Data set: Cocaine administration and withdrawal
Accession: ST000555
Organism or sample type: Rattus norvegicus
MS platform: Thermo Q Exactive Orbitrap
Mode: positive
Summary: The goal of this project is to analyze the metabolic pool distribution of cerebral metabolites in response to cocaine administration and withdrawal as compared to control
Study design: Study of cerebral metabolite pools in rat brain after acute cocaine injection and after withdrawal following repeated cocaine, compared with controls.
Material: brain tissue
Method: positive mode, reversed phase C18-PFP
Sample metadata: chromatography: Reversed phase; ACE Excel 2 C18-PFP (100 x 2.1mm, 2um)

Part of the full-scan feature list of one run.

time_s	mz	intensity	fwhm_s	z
338	565.3	5.4e4	4	-
338	661.6	5.4e4	8	-
338	464.5	5.0e4	3	-
338	575.3	4.6e4	2	-
338	754.3	4.6e4	2	-
338	490.3	4.3e4	3	-
338	694.6	4.2e4	3	1
338	373.2	4.2e4	2	-
338	381.4	4.2e4	2	-
338	573.2	4.1e4	4	-
338	864.5	4.1e4	3	1
338	567.3	3.6e4	3	-
338	875.6	3.5e4	2	-
338	801.1	3.4e4	2	-
338	566.2	3.3e4	3	-
338	655.7	3.2e4	7	-
338	299.3	3.2e4	9	-
338	592.4	3.1e4	5	-
338	591.4	3.1e4	11	-
338	419.3	3.0e4	4	-
338	764.3	3.0e4	2	-
339	708.3	8.3e4	2	1
339	710.3	6.9e4	2	1
339	336.5	5.9e4	3	-
339	571.4	5.7e4	4	1
339	325.2	5.1e4	3	-
339	713.4	5.0e4	3	-
339	619.5	4.3e4	5	-
339	712.6	4.1e4	2	-
339	479.1	4.0e4	6	-
339	463.4	3.9e4	7	-
339	749.8	3.9e4	1	1
339	722.5	3.8e4	2	-
339	714.3	3.7e4	4	-
339	459.4	3.5e4	5	-
339	466.4	3.2e4	5	-
339	737.5	3.0e4	5	-
339	719.5	3.0e4	7	-
339	612.9	4.8e4	2	-
339	432.2	3.4e4	4	-
340	305.3	1.2e5	2	1
340	613.7	7.5e4	3	-
340	331.2	6.3e4	2	-
340	891.0	4.7e4	4	1
340	782.6	4.5e4	6	-
340	804.4	3.2e4	4	-
340	160.4	3.1e4	5	-
340	685.2	3.1e4	4	-
340	625.2	3.0e4	9	-
340	359.2	6.1e4	3	-
340	288.5	5.7e4	5	-
340	367.2	4.9e4	4	-
340	369.4	4.2e4	3	-
340	514.5	4.1e4	2	-
340	879.7	3.6e4	3	-
340	890.4	5.2e4	3	-
341	283.0	3.9e4	3	-
341	736.8	9.3e4	3	1
341	878.8	6.0e4	5	-
341	603.6	4.7e4	11	-
341	491.5	3.0e4	5	-
342	733.5	1.1e5	2	-
342	337.3	9.0e4	2	1
342	780.5	5.2e4	3	-
342	915.2	5.0e4	2	-
342	616.2	5.0e4	2	1
342	339.3	4.8e4	3	1
342	974.8	4.6e4	3	-
342	389.2	4.2e4	5	-
342	622.7	4.1e4	3	-
342	490.8	3.5e4	5	-
342	879.4	3.5e4	4	-
342	672.0	3.5e4	3	-
342	561.7	3.1e4	6	-
342	353.3	1.2e5	2	-
342	716.3	1.2e5	2	1
342	916.0	1.0e5	3	1
342	758.4	9.6e4	3	1
342	315.1	5.7e4	3	-
342	615.4	5.7e4	8	-
342	298.2	5.5e4	3	-
342	282.4	5.4e4	4	-
342	303.3	5.0e4	3	-
342	613.1	4.9e4	2	-
342	366.3	4.8e4	2	-
342	281.1	4.7e4	3	-
342	781.5	4.4e4	3	-
342	627.1	4.0e4	3	-
342	560.6	3.3e4	5	-
342	546.2	3.3e4	3	-
342	620.3	3.2e4	3	-
342	458.2	3.2e4	10	-
342	453.3	3.0e4	8	-
342	336.3	3.0e4	2	-
342	584.3	3.0e4	9	-
342	614.0	1.0e5	3	-
342	548.1	4.2e4	2	-
343	490.0	3.4e4	7	-
344	721.2	1.4e5	2	1
344	383.4	3.3e4	7	-
